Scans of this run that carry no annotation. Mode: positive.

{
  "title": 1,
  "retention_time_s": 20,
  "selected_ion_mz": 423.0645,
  "ions": [[111.081,6.48],[129.062,5.62],[130.012,10.73],[131.925,4.60],[135.000,17.37],[153.154,9.37],[157.078,3.41],[164.926,7.84],[182.048,8.18],[188.219,6.48],[196.977,7.84],[216.046,5.79],[219.030,4.77],[240.143,5.45],[240.928,3.75],[246.898,4.60],[271.098,4.94],[283.914,5.62],[287.983,13.29],[290.847,5.96],[304.814,5.62],[364.108,4.77],[365.106,100.00],[366.098,9.71],[366.126,11.76]]
}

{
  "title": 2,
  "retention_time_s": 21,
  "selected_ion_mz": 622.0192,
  "ions": [[135.006,28.75],[140.898,25.87],[152.948,46.56],[258.812,24.14],[266.912,20.12],[291.954,27.59],[298.879,26.44],[308.709,27.00],[308.756,29.32],[328.929,24.72],[336.888,20.12],[336.976,19.54],[352.018,23.00],[401.831,21.27],[413.978,41.39],[414.878,24.72],[421.003,21.84],[457.975,23.57],[476.027,55.19],[477.990,50.00],[478.780,22.42],[510.835,19.54],[539.992,94.84],[540.023,100.00],[540.099,37.36],[540.185,23.57],[558.052,19.54],[558.184,19.54]]
}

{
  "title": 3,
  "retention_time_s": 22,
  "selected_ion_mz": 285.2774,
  "ions": [[95.059,22.01],[95.089,22.40],[97.066,14.15],[97.101,25.34],[109.061,11.00],[110.074,100.00],[125.097,17.29],[128.950,10.61],[129.102,12.77],[133.101,9.23],[135.117,9.43],[138.080,11.99],[138.990,10.80],[148.065,10.61],[158.075,12.18],[172.915,11.59],[176.128,14.34],[177.115,9.23],[178.053,9.82],[180.975,12.38],[194.125,10.22],[195.110,10.41],[218.111,11.59],[219.023,11.20],[224.885,11.20],[232.131,14.54],[249.106,10.41],[267.895,9.63]]
}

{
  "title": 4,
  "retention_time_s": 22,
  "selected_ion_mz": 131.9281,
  "ions": [[94.915,4.16],[96.004,6.30],[97.006,6.63],[97.973,9.45],[100.009,5.96],[103.016,4.28],[105.075,3.71],[106.016,6.52],[108.987,4.05],[110.975,7.54],[111.970,11.25],[112.967,17.88],[113.965,100.00],[114.064,3.60],[114.928,4.28],[114.967,11.47],[114.999,4.84],[115.963,3.26],[115.979,4.05],[116.969,3.94],[118.072,5.51],[118.905,6.41],[123.957,3.82],[123.991,3.15],[127.979,3.38],[128.984,3.60],[130.064,3.60],[130.155,6.63]]
}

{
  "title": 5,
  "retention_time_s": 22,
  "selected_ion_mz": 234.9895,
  "ions": [[96.960,3.52],[98.956,5.06],[101.967,4.10],[103.052,3.33],[110.071,20.23],[111.074,6.40],[112.077,3.20],[114.961,5.95],[116.963,100.00],[118.940,4.86],[118.975,3.59],[120.958,3.52],[126.949,3.65],[127.956,3.52],[130.982,4.42],[131.049,3.20],[132.049,3.20],[133.006,4.74],[134.973,26.12],[142.953,3.39],[144.964,3.71],[152.906,3.39],[152.979,3.39],[162.111,3.59],[162.970,7.49],[193.113,3.39],[201.899,3.39],[214.202,4.80]]
}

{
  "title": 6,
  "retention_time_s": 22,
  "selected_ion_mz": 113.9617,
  "ions": [[95.954,6.35],[95.975,4.15],[96.011,5.71],[96.020,7.39],[96.078,4.80],[96.934,5.06],[97.016,7.01],[97.969,33.59],[97.987,7.39],[98.961,5.32],[99.047,6.49],[99.956,6.49],[100.010,4.41],[100.942,26.32],[100.973,5.06],[101.942,4.67],[104.965,5.06],[105.018,6.62],[106.961,3.76],[108.962,7.26],[110.979,21.01],[111.967,13.49],[112.115,8.56],[113.964,100.00]]
}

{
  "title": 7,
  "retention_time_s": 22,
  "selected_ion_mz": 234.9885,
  "ions": [[110.072,17.02],[113.965,5.47],[115.963,7.69],[116.963,100.00],[118.963,4.96],[121.956,5.55],[130.979,6.95],[133.961,8.06],[134.976,15.83],[135.980,6.88],[142.974,5.33],[144.955,10.87],[145.962,4.59],[148.965,5.03],[151.015,5.69],[151.974,7.47],[157.831,4.51],[160.992,19.82],[161.962,6.66],[162.964,8.14],[163.004,5.25],[168.999,4.73],[176.984,5.77],[177.991,6.06],[180.980,7.40],[188.985,7.84],[193.929,6.81],[207.151,4.66]]
}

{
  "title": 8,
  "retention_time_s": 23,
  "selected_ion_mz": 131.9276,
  "ions": [[97.014,7.84],[97.964,3.61],[99.011,8.98],[99.051,4.64],[100.942,2.68],[100.963,3.30],[110.071,3.92],[110.985,4.44],[111.966,4.75],[111.996,3.61],[112.963,6.40],[113.111,4.75],[113.962,100.00],[114.969,5.88],[115.960,4.23],[117.956,2.68],[118.985,3.41],[121.989,3.51],[122.963,4.23],[123.994,2.89],[126.976,4.03],[127.978,7.95],[129.004,4.33],[130.071,6.50],[131.929,3.41]]
}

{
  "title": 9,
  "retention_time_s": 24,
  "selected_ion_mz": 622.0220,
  "ions": [[104.031,3.04],[180.940,2.65],[194.051,2.45],[290.006,2.12],[291.930,2.12],[321.898,3.44],[336.942,3.31],[352.909,2.58],[353.969,2.45],[359.775,2.05],[371.343,2.58],[386.849,1.98],[388.875,2.12],[419.304,3.11],[455.980,3.57],[456.049,3.70],[456.976,2.18],[461.160,2.18],[467.198,3.70],[477.996,3.70],[478.731,2.31],[496.017,2.18],[540.016,21.30],[540.120,2.91],[558.020,10.98],[558.099,3.44],[601.336,3.90],[622.029,100.00]]
}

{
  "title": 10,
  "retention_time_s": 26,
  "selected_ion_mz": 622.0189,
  "ions": [[137.044,14.68],[274.943,12.47],[308.828,14.13],[340.938,13.58],[364.240,12.74],[366.082,11.91],[396.328,13.02],[400.000,19.95],[414.041,13.02],[422.813,13.02],[427.817,13.30],[440.475,13.58],[443.060,16.07],[444.806,16.07],[456.013,22.44],[470.427,16.07],[476.014,23.27],[477.988,35.73],[478.024,16.07],[478.787,18.00],[478.975,12.19],[479.910,14.13],[496.447,15.51],[522.686,14.13],[540.003,100.00],[541.003,20.22],[558.018,82.30],[559.008,26.04]]
}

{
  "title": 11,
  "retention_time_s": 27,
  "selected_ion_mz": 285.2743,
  "ions": [[97.102,6.20],[101.064,5.19],[103.098,4.75],[110.034,5.04],[110.070,22.62],[111.078,7.28],[113.963,3.82],[135.030,15.20],[136.030,5.26],[137.884,3.96],[137.934,3.60],[139.129,3.67],[140.074,3.67],[152.057,100.00],[153.041,6.56],[153.060,4.54],[160.988,4.39],[162.109,5.98],[173.128,4.83],[175.005,3.67],[175.112,3.60],[190.871,6.92],[204.865,3.82],[209.162,4.97],[226.890,3.75],[231.164,4.03],[234.904,4.68],[238.167,3.67]]
}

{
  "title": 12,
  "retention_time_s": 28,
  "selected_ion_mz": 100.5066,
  "ions": [[95.504,100.00],[95.660,98.13]]
}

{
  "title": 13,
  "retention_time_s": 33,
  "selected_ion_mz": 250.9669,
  "ions": [[97.076,5.69],[98.060,42.68],[102.947,5.40],[107.084,3.41],[110.072,17.50],[111.070,2.68],[111.086,4.10],[112.089,3.90],[114.964,5.36],[115.009,3.74],[115.087,3.49],[115.959,35.35],[117.971,3.33],[122.096,5.16],[123.101,4.71],[125.073,41.14],[126.968,2.72],[131.967,2.68],[133.009,4.06],[133.968,16.69],[152.003,2.68],[154.078,4.39],[156.075,5.93],[162.926,3.61],[167.119,48.56],[193.096,3.12],[195.113,100.00],[231.118,3.12]]
}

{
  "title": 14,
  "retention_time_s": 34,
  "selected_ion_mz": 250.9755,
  "ions": [[95.058,5.28],[97.075,5.11],[98.060,36.47],[99.069,7.77],[99.986,4.93],[100.076,4.00],[110.073,23.38],[110.094,3.94],[115.961,69.43],[116.958,5.57],[122.091,5.22],[124.970,4.00],[125.070,39.16],[130.112,4.06],[131.971,4.35],[133.970,8.64],[134.980,4.24],[138.132,4.29],[148.913,4.53],[154.075,4.76],[167.119,44.60],[172.962,6.90],[176.122,7.71],[181.982,5.69],[193.098,6.21],[194.129,8.12],[195.114,100.00],[231.128,11.19]]
}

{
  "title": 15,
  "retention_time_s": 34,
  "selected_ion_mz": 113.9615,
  "ions": [[96.017,45.10],[96.084,60.89],[97.009,33.07],[97.088,30.07],[98.007,66.14],[98.955,30.07],[100.943,66.91],[101.936,42.85],[103.016,24.81],[106.011,42.85],[108.957,29.32],[113.963,100.00]]
}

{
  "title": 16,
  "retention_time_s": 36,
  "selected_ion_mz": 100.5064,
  "ions": [[98.984,100.00]]
}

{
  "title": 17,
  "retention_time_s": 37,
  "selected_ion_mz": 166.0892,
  "ions": [[95.047,2.12],[98.959,3.28],[100.932,4.00],[102.046,6.59],[102.974,2.12],[103.055,100.00],[104.058,15.39],[105.045,2.44],[107.045,3.52],[109.947,2.08],[113.964,2.80],[115.000,2.84],[118.067,4.16],[118.941,2.60],[119.073,4.08],[120.080,78.96],[121.086,6.27],[128.937,2.20],[129.981,2.32],[133.013,2.56],[134.022,2.20],[135.089,2.88],[151.023,2.88],[151.052,2.36]]
}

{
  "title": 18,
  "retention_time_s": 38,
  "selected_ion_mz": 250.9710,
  "ions": [[97.972,9.45],[98.063,29.93],[110.071,50.00],[111.081,9.06],[112.083,13.68],[113.966,9.55],[114.963,6.10],[115.959,100.00],[116.958,6.30],[117.052,6.59],[118.996,5.51],[119.087,8.66],[129.105,5.91],[129.988,6.79],[133.969,28.54],[134.974,8.07],[147.992,6.59],[149.100,9.74],[149.942,5.61],[166.931,7.38],[167.118,25.49],[180.933,5.51],[182.016,6.49],[194.126,7.09],[195.109,18.90],[206.126,6.89],[231.122,12.21],[232.128,9.06]]
}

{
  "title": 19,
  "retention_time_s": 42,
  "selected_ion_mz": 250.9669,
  "ions": [[95.062,7.20],[95.089,9.73],[96.077,6.17],[97.065,7.35],[97.110,6.25],[98.061,6.41],[102.942,6.88],[103.051,5.46],[110.070,23.73],[113.963,22.71],[115.960,100.00],[115.992,6.09],[116.961,9.18],[117.941,6.41],[118.078,4.90],[121.063,5.46],[125.069,6.88],[125.097,6.65],[131.979,5.14],[133.971,28.71],[166.002,5.54],[167.130,8.31],[175.112,6.49],[179.092,5.93],[180.919,7.12],[195.112,13.05],[231.119,4.90]]
}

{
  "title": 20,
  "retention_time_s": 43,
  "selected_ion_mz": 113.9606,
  "ions": [[95.002,21.62],[95.976,13.52],[96.084,23.79],[98.005,100.00],[100.942,62.18],[104.968,29.73],[105.014,31.36],[107.014,37.85],[108.959,26.49],[112.115,36.76]]
}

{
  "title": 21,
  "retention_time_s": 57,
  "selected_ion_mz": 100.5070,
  "ions": [[96.967,100.00]]
}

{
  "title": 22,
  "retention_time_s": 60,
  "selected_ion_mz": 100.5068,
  "ions": [[98.983,100.00]]
}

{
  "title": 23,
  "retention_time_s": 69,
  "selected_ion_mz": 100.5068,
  "ions": [[95.949,100.00],[97.930,39.03]]
}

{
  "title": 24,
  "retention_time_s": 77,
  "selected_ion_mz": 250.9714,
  "ions": [[95.060,4.62],[97.108,4.62],[98.988,4.29],[101.061,4.21],[110.073,7.84],[111.032,4.13],[112.089,5.36],[113.965,8.99],[115.959,100.00],[115.980,17.74],[117.960,9.33],[123.012,5.11],[127.979,5.78],[133.965,21.62],[133.984,6.27],[138.965,4.21],[158.930,5.61],[162.918,5.61],[170.938,5.53],[172.952,5.11],[176.059,5.11],[176.981,5.61],[178.922,8.91],[179.091,4.04],[181.103,4.37],[184.925,4.79],[198.938,6.60],[206.914,11.72]]
}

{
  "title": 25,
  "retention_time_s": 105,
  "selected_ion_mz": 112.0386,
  "ions": [[95.953,7.01],[96.009,5.01],[96.959,2.02],[97.931,4.15],[98.961,4.97],[99.948,100.00],[100.946,10.85],[101.946,2.80],[104.964,2.47],[109.943,60.79]]
}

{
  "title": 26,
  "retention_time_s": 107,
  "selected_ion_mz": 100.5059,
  "ions": [[95.948,50.60],[97.932,90.10],[98.946,45.67],[98.965,49.40],[98.985,100.00]]
}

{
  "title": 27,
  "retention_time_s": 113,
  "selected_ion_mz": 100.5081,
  "ions": [[95.953,100.00],[98.943,93.22],[98.985,97.76]]
}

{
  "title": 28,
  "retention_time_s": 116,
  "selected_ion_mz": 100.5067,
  "ions": [[95.951,54.53],[98.982,100.00]]
}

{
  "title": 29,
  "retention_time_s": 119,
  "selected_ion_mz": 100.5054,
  "ions": [[97.932,100.00]]
}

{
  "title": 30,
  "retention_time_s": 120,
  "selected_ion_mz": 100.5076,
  "ions": [[94.942,97.97],[98.963,100.00],[98.985,96.01]]
}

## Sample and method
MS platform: compact
Preparation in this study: Cultures grown on Cheese Curd Agar, extracted with acetonitrile, analysed by LC-MS/MS on a Bruker compact instrument.
Medium: Cheese Curd Agar
Run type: medium control
Extract: acetonitrile
Method: LC-MS/MS, Bruker compact
Dataset: 20200304 WT laeA P.solitum extracts
